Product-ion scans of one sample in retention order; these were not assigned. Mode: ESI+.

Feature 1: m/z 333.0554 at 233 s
- MAJOR, above 50% of base peak: 333.054
- MODERATE, 10-50%: 149.057 133.068 145.065
- MINOR, below 10%: 222.014 207.102 145.048 267.093 177.049 97.032 115.065 238.103 172.954 105.033 173.046 192.913 205.107 243.113 260.113 84.958 296.913 272.264 311.080 328.940 202.038 114.922 176.940 227.113

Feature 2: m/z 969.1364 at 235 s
- MAJOR, above 50% of base peak: 659.076
- MODERATE, 10-50%: 660.080 385.036 661.073 333.048
- MINOR, below 10%: 311.070 662.086 355.029 387.029 367.022 681.062

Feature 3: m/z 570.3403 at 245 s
- MAJOR, above 50% of base peak: 184.074
- MODERATE, 10-50%: 104.107 552.326 125.005 367.919 253.147 106.046 109.102 184.977 458.843 211.090 351.263 554.796 292.102 354.078 326.881 339.182 399.047 553.116 212.123 450.839 331.204 422.902 431.183 434.229 472.917 516.144 201.117

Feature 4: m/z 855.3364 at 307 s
- MAJOR, above 50% of base peak: 226.120
- MODERATE, 10-50%: 159.091 183.149 436.249 86.100 120.083 104.058 181.098 191.118 261.122 136.077 409.250 242.154 365.199 470.252 697.387 323.171 381.207 211.145 441.243 286.136 507.224 632.359 199.107 136.960 537.306 661.365 119.088

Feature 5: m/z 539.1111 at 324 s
- MAJOR, above 50% of base peak: 539.113
- MODERATE, 10-50%: 479.088 285.693 394.143 170.092 184.076 324.198 363.082 482.096 465.091 509.103 94.075 179.138 397.932 347.970 165.166 288.168 348.185 481.206 261.084 321.049 456.098 257.075 408.062 185.088 303.830 360.816 442.183

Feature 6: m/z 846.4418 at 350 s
- MAJOR, above 50% of base peak: 119.085 415.211
- MODERATE, 10-50%: 135.080 437.192 281.137 416.214
- MINOR, below 10%: 120.088 136.083 147.064 129.056 282.143

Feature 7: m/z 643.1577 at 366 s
- MAJOR, above 50% of base peak: 643.158
- MODERATE, 10-50%: 615.160 556.139 585.147 583.140 511.471 247.152 584.149 334.214 365.061 617.168 87.982 297.135 594.043 147.984 572.138 583.076 616.167 629.140 586.141 372.858 511.113 588.070 378.240 538.160 515.250 294.035 315.058

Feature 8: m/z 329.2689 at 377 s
- MAJOR, above 50% of base peak: 293.208
- MODERATE, 10-50%: 294.216 121.067 97.104 165.126 133.099
- MINOR, below 10%: 237.148 98.071 275.196 276.201 95.085 177.129 147.116 93.073 163.151 136.084 135.117 222.125 295.224 81.067 96.091 125.114 145.061 205.162 163.116 183.081 167.141 122.073

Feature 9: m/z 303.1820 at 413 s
- MAJOR, above 50% of base peak: 171.013
- MODERATE, 10-50%: 153.004 155.019 121.014 137.010 237.095 139.022 147.114 157.101 221.098 131.088 105.070 223.109 138.985 303.185 203.093
- MINOR, below 10%: 159.118 81.072 172.014 91.053 241.232 106.075 118.077 121.107 219.087 138.017 118.998 122.994

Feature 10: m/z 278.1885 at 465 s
- MAJOR, above 50% of base peak: 149.023
- MODERATE, 10-50%: 150.024 191.888 233.134 192.089 201.047 117.066 180.121 129.072 107.082 108.089 134.886
- MINOR, below 10%: 105.070 115.072 178.081 204.122 211.113 218.105 145.099 245.862 177.095 203.085 220.867 156.089 164.931 191.080 155.977 205.103

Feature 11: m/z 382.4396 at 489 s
- MAJOR, above 50% of base peak: 382.442
- MODERATE, 10-50%: 214.252 215.259 184.078
- MINOR, below 10%: 163.098 215.889 212.268 175.156 321.805 214.012 107.967 174.938 294.226 264.264 274.878 338.275 185.042 185.128 215.072 265.270 157.988 217.012 242.289 349.232 90.947 274.841 331.835 324.331

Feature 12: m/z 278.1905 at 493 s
- MAJOR, above 50% of base peak: 149.024
- MODERATE, 10-50%: 150.031 203.084 278.187 117.067 121.028 191.085 218.107
- MINOR, below 10%: 151.152 115.053 141.093 161.134 219.061 220.880 118.979 256.894 139.924 153.936 156.888 217.106 130.999 155.084 199.901 201.052 204.092 180.089 261.888 205.097

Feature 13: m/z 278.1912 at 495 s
- MAJOR, above 50% of base peak: 149.025
- MODERATE, 10-50%: 150.024 191.089 117.074 121.031 207.101 167.036 94.030 235.895 178.078 217.109 233.137 115.059 123.117 111.050 238.252
- MINOR, below 10%: 115.956 237.139 155.100 201.038 119.087 205.097 227.919 211.102 95.085 147.048 156.089 276.267

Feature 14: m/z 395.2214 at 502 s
- MAJOR, above 50% of base peak: 174.990 189.006 116.971
- MODERATE, 10-50%: 131.000 177.006 185.012 173.010 176.985 181.054 199.026 191.001 170.995 158.996 367.201 145.014 143.000 157.017 155.036 184.985 172.991 195.071 183.048 167.035 187.005 150.957 217.038 203.020 169.052

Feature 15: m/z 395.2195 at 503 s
- MAJOR, above 50% of base peak: 174.988 189.007
- MODERATE, 10-50%: 131.002 176.987 185.008 173.011 167.035 184.987 115.964 191.006 116.974 199.026 170.993 181.053 160.994 158.995 184.073 156.977 139.999 395.215 187.027 143.002 329.173 132.995 157.016 177.006 171.033 297.125

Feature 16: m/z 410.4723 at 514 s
- MAJOR, above 50% of base peak: 410.471
- MODERATE, 10-50%: 184.073 264.270 214.251 242.287
- MINOR, below 10%: 265.271 86.101 115.040 201.030 189.011 185.008 231.804 182.112 195.077 139.109 343.181 95.072 187.027 160.995 313.209 214.932 133.976 191.022 216.254 118.996 146.992 133.101 174.990

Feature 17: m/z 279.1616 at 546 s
- MAJOR, above 50% of base peak: 149.026
- MODERATE, 10-50%: 121.032 205.102 172.096 201.046 150.026 173.058 84.082 218.110 233.135 151.029 120.106 117.078
- MINOR, below 10%: 219.063 117.081 178.083 127.080 191.089 221.072 216.095 105.071 207.146 179.083 205.077 190.080 219.112 250.095 109.007

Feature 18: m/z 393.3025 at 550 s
- MAJOR, above 50% of base peak: 149.026
- MODERATE, 10-50%: 393.303 115.086 174.993 203.039 136.862 161.018 303.059 184.008 391.208 125.989 349.234 261.998 161.980 189.010 184.893 225.041 173.139 190.018 265.141 131.008 150.029 184.075 347.905 141.021 312.197
- MINOR, below 10%: 173.015 191.036

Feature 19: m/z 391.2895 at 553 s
- MAJOR, above 50% of base peak: 149.025
- MODERATE, 10-50%: 82.078 217.893 155.039 307.171
- MINOR, below 10%: 101.058 98.980 184.896 109.108 121.037 215.189 140.001 281.184 157.983 175.001 203.187 279.157 372.328 249.117 253.915 133.939 357.207 47.956 109.069 171.118 335.829 217.057 211.146

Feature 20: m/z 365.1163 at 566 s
- MAJOR, above 50% of base peak: 365.117
- MODERATE, 10-50%: 184.895 305.094 159.036 203.060
- MINOR, below 10%: 164.079 182.898 184.079 83.090 235.105 325.235 198.112 268.929 116.985 198.187 257.241 97.103 143.003 297.098 145.022 158.968 301.255 191.118 265.170 265.782 128.093 188.988 297.037

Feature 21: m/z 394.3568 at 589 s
- MAJOR, above 50% of base peak: 394.357
- MODERATE, 10-50%: 134.100 322.261
- MINOR, below 10%: 323.266 135.104 324.271 251.174 349.246 355.255 379.333 359.400 325.360 323.066 106.067 253.916 250.166 201.001 195.061 362.788

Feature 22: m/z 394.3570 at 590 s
- MAJOR, above 50% of base peak: 394.357
- MODERATE, 10-50%: 134.100 322.262 323.266
- MINOR, below 10%: 106.069 252.177 135.103 251.176 189.008 153.064 378.455 115.968 324.270 219.817 291.353 63.041 315.172 101.071 184.995 386.812 175.009 90.976 176.993 322.199 151.097 369.193 123.122 142.938

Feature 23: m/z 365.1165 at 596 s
- MAJOR, above 50% of base peak: 365.113
- MODERATE, 10-50%: 347.106 158.970 184.895 305.086
- MINOR, below 10%: 126.979 97.106 239.156 241.183 301.186 207.997 192.098 195.091 172.081 254.102 149.033 95.089 125.096 185.892 331.341 338.168 202.906 203.115 317.294 272.892 287.081 317.181 205.203

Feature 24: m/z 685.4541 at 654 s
- MAJOR, above 50% of base peak: 685.452
- MINOR, below 10%: 475.299 233.189 609.407 87.047 106.970 107.967 416.301 203.136 215.188 665.470 117.090 311.172 402.281 466.304 319.222 148.989 343.017 382.964 520.321 519.256 157.111 359.208 383.219 424.292 118.101 190.912 364.042

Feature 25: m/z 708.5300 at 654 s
- MAJOR, above 50% of base peak: 607.404 495.278 551.341 663.474
- MODERATE, 10-50%: 608.406 664.473 552.346 496.285 439.215 665.475
- MINOR, below 10%: 497.290 553.354 609.410 609.447 383.144 365.113 90.983 440.216 149.105 132.987 706.503 133.088 291.239 550.241 550.819 607.480 81.036 189.095

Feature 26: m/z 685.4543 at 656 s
- MAJOR, above 50% of base peak: 685.455
- MINOR, below 10%: 609.417 496.279 497.286 665.476 608.410 552.344 553.355 440.221 175.137 674.380 554.340 137.111 441.223 498.290 564.390 233.153 585.419 203.138 380.256 492.385 446.683 243.144 597.388 610.417 186.130 233.186 177.129

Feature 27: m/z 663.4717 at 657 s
- MAJOR, above 50% of base peak: 495.279 551.343 496.281
- MODERATE, 10-50%: 607.407 439.215 608.406 552.345 440.213 158.968 663.476 327.088
- MINOR, below 10%: 553.355 307.111 384.157 147.088 495.062 294.947 121.071 170.966 291.238 226.954 264.284 359.080 494.014 247.215 292.236 383.151 148.986

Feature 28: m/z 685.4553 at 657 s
- MAJOR, above 50% of base peak: 685.456
- MINOR, below 10%: 497.291 553.348 609.409 665.472 496.280 552.349 429.287 608.409 447.299 495.279 505.342 324.143 611.450 117.063 115.084 351.229 448.265 192.098 622.441 307.122 311.310 158.969 610.407 554.360 670.762 308.888 335.089

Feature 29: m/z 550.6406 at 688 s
- MAJOR, above 50% of base peak: 550.640
- MODERATE, 10-50%: 548.350 418.317 415.131 229.153 380.983 148.988 280.965 135.002 219.130 211.107 65.068 202.865 296.334 181.952 193.126 344.239 217.090 135.118 298.357 311.241 467.505
- MINOR, below 10%: 177.115 275.121 246.056 203.069 247.167 312.941

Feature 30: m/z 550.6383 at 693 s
- MAJOR, above 50% of base peak: 550.640
- MODERATE, 10-50%: 298.349 172.105
- MINOR, below 10%: 278.295 325.228 365.103 255.070 217.083 345.242 148.986 133.087 299.359 414.305 107.988 391.216 312.807 176.034 219.103 343.237 348.211 201.144 321.166 158.964 282.820 235.019 460.068 421.902 439.367

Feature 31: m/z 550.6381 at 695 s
- MAJOR, above 50% of base peak: 550.639
- MODERATE, 10-50%: 107.970 255.057
- MINOR, below 10%: 86.981 417.073 548.630 149.097 282.135 312.090 118.973 395.221 290.110 148.987 280.874 335.156 177.014 213.018 321.205 162.011 180.082 244.085 279.035 385.321 518.343 219.021 298.352 326.263 179.946

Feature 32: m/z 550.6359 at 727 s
- MAJOR, above 50% of base peak: 550.635
- MODERATE, 10-50%: 249.144
- MINOR, below 10%: 291.231 530.834 547.378 95.084 303.270 190.023 547.915 306.255 371.108 363.201 157.025 421.238 221.116 547.346 207.178 362.243 385.214 548.465 297.239 547.506 321.211 398.859 491.339

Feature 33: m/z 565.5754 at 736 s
- MAJOR, above 50% of base peak: 310.314 282.282
- MODERATE, 10-50%: 311.316 299.311 283.287 281.305 563.386 327.345 309.334 328.345 565.567
- MINOR, below 10%: 97.065 237.106 331.702 282.253 470.282 311.113 340.352 562.350 200.067 278.290 284.284 300.318 301.321 283.196 124.087 283.926 338.338

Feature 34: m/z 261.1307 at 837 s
- MAJOR, above 50% of base peak: 261.130
- MODERATE, 10-50%: 147.082 123.042 189.091 91.055 188.083 164.106 247.154 221.180 233.878 121.072 132.054 161.055
- MINOR, below 10%: 220.130 137.095 175.100 246.901 205.119 215.123 258.111 187.077 206.123 204.136 220.173 179.111 103.052 170.104 172.987

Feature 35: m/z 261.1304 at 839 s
- MAJOR, above 50% of base peak: 261.131
- MODERATE, 10-50%: 220.170 245.155 120.059
- MINOR, below 10%: 74.018 148.071 204.101 128.066 152.082 175.148 197.831 175.077 176.101 221.174 87.046 123.044 164.107 171.096 183.094 163.001 217.154 146.070 220.105 46.049 60.892 117.960 162.066 205.159

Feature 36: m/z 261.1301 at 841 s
- MAJOR, above 50% of base peak: 261.131
- MODERATE, 10-50%: 161.094 147.079 189.092 179.106 119.086 149.059 218.138 123.044 219.129 245.152 220.164 91.056 131.048 164.106 188.108 121.964 107.050 106.074 150.058 133.065 165.079 148.090 123.078 243.062 205.153 105.070 162.101

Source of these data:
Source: Homo sapiens
Acquired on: maXis
Material: breast milk
Method: RPLC positive mode, maXis impact HD
Title: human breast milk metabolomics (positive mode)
